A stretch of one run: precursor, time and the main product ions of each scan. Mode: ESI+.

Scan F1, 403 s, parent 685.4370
126.027 1
144.043 2
172.959 1
184.872 1
186.976 2
200.941 1
228.965 1
240.948 1
294.229 1
346.778 1
356.076 1
372.269 1
519.260 3
520.258 1
685.437 100

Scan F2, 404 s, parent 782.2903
254.963 5
409.260 6
438.289 7
532.359 5
583.898 6
670.469 5
710.521 7
711.520 6
724.505 7
728.505 6
767.525 7
767.779 32
768.026 39
768.277 23
768.530 6
778.519 5
778.585 5
778.783 5
779.035 7
779.527 9
779.922 7
782.293 100

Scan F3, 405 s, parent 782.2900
254.970 5
380.236 6
409.257 5
416.268 7
455.305 5
467.308 7
512.669 6
641.435 6
642.439 5
699.482 5
724.500 6
767.522 15
767.778 24
768.031 23
768.283 10
768.524 14
769.026 5
778.594 6
779.034 6
779.531 6
779.723 6
782.287 100

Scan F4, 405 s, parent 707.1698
104.962 4
214.949 4
240.951 3
268.988 2
286.994 3
357.059 2
359.021 3
532.352 3
559.510 2
705.380 2
707.172 100

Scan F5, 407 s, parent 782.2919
228.966 5
377.233 4
380.743 4
415.941 4
438.277 4
468.306 4
493.662 6
513.015 4
525.352 5
554.365 4
583.390 5
612.410 5
641.430 5
728.501 4
737.502 4
767.523 11
767.783 26
768.033 32
768.281 19
768.774 4
779.543 4
782.289 100

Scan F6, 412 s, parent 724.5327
408.264 2
519.255 3
685.435 43
686.439 14
687.442 3
724.536 100

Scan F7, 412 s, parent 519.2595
104.964 3
184.868 7
186.976 3
517.375 3
519.258 100

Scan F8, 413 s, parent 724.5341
408.265 1
519.258 1
685.435 28
686.440 12
687.456 2
724.536 100

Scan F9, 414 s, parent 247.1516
107.031 7
124.061 100
148.064 23
165.092 12

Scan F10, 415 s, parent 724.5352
519.258 4
685.435 78
686.437 33
687.448 5
724.536 100

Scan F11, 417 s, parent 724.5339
685.437 100
686.438 40
687.436 6
724.535 98

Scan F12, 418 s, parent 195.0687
69.010 6
83.028 7
109.011 6
110.044 22
123.017 10
138.042 100
154.052 4
195.069 24

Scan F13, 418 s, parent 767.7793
102.098 4
104.965 3
214.948 3
228.966 5
454.958 4
493.328 5
496.326 3
526.346 5
612.404 5
641.426 5
685.433 14
699.484 4
724.249 6
724.739 4
758.515 4
764.191 5
764.523 6
764.630 3
764.851 3
765.424 7
765.534 3
767.779 100

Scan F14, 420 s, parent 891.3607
184.871 1
415.137 5
416.143 1
417.149 1
499.208 1
724.532 1
753.459 1
782.537 1
829.822 1
855.097 1
855.345 1
870.361 1
874.087 1
888.344 1
888.616 1
891.360 100

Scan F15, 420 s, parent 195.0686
98.029 6
109.011 5
110.044 28
123.018 16
138.042 100
195.069 26

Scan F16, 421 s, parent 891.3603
415.137 5
416.145 1
499.197 1
891.359 100

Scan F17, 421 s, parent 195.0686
83.028 6
110.043 13
123.017 12
138.042 100
195.071 25

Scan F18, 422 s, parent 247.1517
83.029 8
107.032 7
124.061 100
125.065 11
148.064 29
165.091 12
189.093 7

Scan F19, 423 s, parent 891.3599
415.135 5
416.139 1
438.280 1
499.195 1
738.552 1
844.588 1
851.811 1
852.086 1
854.847 1
855.092 1
855.349 1
855.590 1
855.840 1
869.609 1
888.611 2
888.851 1
889.553 1
891.361 100

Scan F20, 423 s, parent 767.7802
102.099 4
214.951 6
228.968 7
380.240 6
380.738 4
409.263 7
438.289 8
473.976 4
519.251 5
551.367 5
584.389 4
612.398 4
641.439 6
641.932 6
685.436 11
686.439 4
699.484 4
709.489 5
724.747 5
728.490 5
764.533 5
767.781 100

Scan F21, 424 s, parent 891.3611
64.944 1
132.961 1
226.937 1
415.137 7
499.202 1
519.258 1
520.261 1
738.551 3
739.551 2
768.533 1
782.529 1
796.530 1
844.327 1
854.838 3
855.100 4
855.359 1
855.590 1
870.598 1
888.357 2
888.612 2
889.600 1
891.361 100

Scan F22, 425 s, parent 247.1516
107.031 14
124.060 100
125.067 6
148.064 26
165.092 11
189.093 4

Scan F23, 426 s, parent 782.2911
228.964 3
380.237 3
438.281 3
493.324 2
496.332 3
525.349 3
525.855 2
554.369 3
699.482 2
728.999 3
757.508 2
767.531 14
767.781 21
768.030 18
768.279 9
768.528 6
768.777 2
778.787 2
779.042 2
780.336 3
780.527 2
782.289 100

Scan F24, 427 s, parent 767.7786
102.100 5
104.966 4
228.967 7
240.953 4
254.967 4
454.966 7
473.974 6
496.326 5
520.264 5
554.378 4
554.868 4
670.461 4
685.435 15
686.446 7
699.981 4
709.741 5
709.990 4
724.262 4
724.504 5
764.545 6
765.516 6
767.780 100

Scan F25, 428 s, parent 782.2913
99.052 2
380.240 3
415.932 3
435.282 3
447.282 3
473.976 3
525.358 2
525.853 2
554.376 3
612.418 4
641.435 2
670.957 2
699.979 2
767.527 14
767.781 16
768.032 24
768.284 14
768.530 5
779.295 3
779.529 2
779.933 2
782.290 100

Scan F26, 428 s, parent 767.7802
186.106 5
214.946 4
228.969 6
254.968 6
396.915 4
409.261 5
415.934 4
467.299 4
473.973 7
532.019 6
670.455 5
685.440 14
723.745 4
724.252 5
724.493 5
749.765 5
750.263 4
750.912 6
764.310 4
764.521 6
765.537 5
767.782 100

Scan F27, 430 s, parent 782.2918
380.238 3
438.783 3
467.307 3
493.326 3
513.008 3
525.336 2
554.369 3
583.397 3
583.892 3
641.436 3
699.476 3
699.982 3
746.261 3
767.528 14
767.779 22
768.031 22
768.283 14
768.535 9
768.782 4
779.928 2
780.135 3
782.291 100

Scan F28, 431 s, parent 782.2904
380.238 3
409.259 3
438.279 3
474.312 3
493.661 3
496.835 3
525.345 3
551.701 2
583.394 3
612.407 3
641.436 3
641.940 3
767.530 12
767.778 23
768.028 21
768.283 13
768.532 7
768.779 3
779.513 3
779.727 3
780.124 3
782.290 100

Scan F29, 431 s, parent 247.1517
80.916 4
83.029 4
107.033 10
124.061 100
125.065 4
148.063 13
165.090 15
189.096 6

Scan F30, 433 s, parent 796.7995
670.452 7
767.534 6
767.773 7
768.030 8
781.345 5
781.945 5
782.037 53
782.288 80
782.538 83
782.791 70
783.042 31
783.301 10
793.048 33
793.155 5
793.295 56
793.545 84
793.797 50
793.940 5
794.044 36
794.299 19
794.545 12
796.800 100

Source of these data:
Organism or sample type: Paenibacillus
MS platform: impact HD
Study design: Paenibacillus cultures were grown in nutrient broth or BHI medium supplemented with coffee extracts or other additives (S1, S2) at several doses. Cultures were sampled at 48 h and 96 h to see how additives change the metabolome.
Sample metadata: material: bacterial culture extract; medium: Nutrient Broth; time: 48 h
Study: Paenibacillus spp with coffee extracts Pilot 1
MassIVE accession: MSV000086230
